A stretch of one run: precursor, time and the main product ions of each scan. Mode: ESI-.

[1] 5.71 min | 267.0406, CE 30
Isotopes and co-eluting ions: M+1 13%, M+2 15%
59.012 (100), 85.029 (40)

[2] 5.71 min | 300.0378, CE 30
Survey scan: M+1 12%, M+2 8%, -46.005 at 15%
59.014 (100), 80.964 (88)

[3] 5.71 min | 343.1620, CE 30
256.129 (100), 280.132 (78), 228.130 (71), 114.059 (67), 145.094 (56), 155.119 (19)

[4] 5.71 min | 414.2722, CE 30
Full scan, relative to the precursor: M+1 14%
414.273 (100), 370.283 (35), 384.192 (26), 130.087 (25), 144.114 (20), 242.187 (14), 370.183 (10), 185.167 (9), 328.241 (9), 143.115 (2)

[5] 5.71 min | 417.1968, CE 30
205.065 (100), 59.014 (80)

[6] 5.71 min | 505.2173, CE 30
475.227 (100)

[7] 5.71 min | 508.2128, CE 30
157.095 (100)

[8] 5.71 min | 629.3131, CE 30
629.321 (100), 449.261 (47), 629.304 (33), 585.302 (11)

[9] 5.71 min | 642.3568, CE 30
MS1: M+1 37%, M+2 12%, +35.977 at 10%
642.350 (100), 624.342 (35), 624.369 (3)

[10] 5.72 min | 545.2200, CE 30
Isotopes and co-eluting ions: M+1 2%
477.226 (100), 501.340 (62), 515.187 (21), 515.206 (21)

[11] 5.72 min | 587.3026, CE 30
587.305 (100), 569.263 (49), 557.294 (41), 543.331 (40)

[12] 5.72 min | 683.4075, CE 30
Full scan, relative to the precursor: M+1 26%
683.411 (100), 665.418 (2)

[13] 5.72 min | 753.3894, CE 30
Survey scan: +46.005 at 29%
753.397 (100), 753.370 (44), 753.345 (38), 753.441 (19)

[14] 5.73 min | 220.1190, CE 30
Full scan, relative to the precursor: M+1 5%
59.015 (100)

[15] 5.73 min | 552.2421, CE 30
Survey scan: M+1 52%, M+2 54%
464.218 (100), 508.226 (26)

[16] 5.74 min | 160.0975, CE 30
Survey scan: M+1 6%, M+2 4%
59.016 (100)

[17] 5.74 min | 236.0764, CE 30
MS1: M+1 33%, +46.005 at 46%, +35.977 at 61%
74.024 (100)

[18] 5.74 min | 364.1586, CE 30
157.062 (100), 157.095 (23), 184.107 (12), 168.077 (6)

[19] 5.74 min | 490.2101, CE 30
157.095 (100), 446.196 (63), 217.001 (29), 61.985 (8)

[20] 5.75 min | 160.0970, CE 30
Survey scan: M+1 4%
59.012 (100)

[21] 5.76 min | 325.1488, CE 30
211.108 (100), 74.023 (24), 59.014 (21)

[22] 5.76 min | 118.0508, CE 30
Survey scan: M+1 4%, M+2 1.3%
100.927 (100)

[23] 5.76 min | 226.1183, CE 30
128.042 (100), 130.047 (34)

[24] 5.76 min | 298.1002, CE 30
157.062 (100), 118.050 (47), 74.031 (11)

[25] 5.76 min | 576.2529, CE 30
576.262 (100)

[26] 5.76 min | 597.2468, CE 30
597.239 (100), 553.344 (27)

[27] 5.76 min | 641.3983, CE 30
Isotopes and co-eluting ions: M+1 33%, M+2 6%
641.409 (100), 641.346 (40)

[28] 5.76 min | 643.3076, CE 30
643.299 (100), 643.326 (78), 643.389 (67)

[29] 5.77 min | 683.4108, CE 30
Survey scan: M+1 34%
683.420 (100), 653.425 (7), 665.393 (2)

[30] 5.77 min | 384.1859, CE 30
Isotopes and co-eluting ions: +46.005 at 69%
187.110 (100), 144.080 (88), 114.064 (59), 186.087 (50)

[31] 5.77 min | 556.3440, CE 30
556.346 (100), 538.333 (4), 511.200 (4)

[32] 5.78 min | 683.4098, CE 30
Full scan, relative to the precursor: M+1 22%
683.411 (100), 683.504 (5)

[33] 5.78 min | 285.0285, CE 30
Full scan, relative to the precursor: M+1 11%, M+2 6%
285.029 (100), 225.005 (14), 80.971 (12), 164.988 (12), 80.965 (4)

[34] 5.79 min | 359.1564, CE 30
157.098 (100), 217.007 (78)

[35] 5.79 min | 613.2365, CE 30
586.222 (100), 586.263 (33)

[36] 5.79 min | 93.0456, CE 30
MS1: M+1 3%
65.015 (100)

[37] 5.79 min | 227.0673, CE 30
59.016 (100), 109.013 (54)

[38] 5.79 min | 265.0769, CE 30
96.959 (100), 163.048 (22)

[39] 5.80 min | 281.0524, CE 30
99.049 (100), 100.976 (30)

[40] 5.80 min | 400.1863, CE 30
285.162 (100), 317.058 (63)

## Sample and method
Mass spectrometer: ABI Sciex 6600 TripleTOF
Sample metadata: run type: pooled QC; method: HILIC, negative mode; chromatography: HILIC; ACQUITY UPLC BEH Amide (100 x 2.1mm,1.7um); material: Holobiont; sample source: holobiont
Data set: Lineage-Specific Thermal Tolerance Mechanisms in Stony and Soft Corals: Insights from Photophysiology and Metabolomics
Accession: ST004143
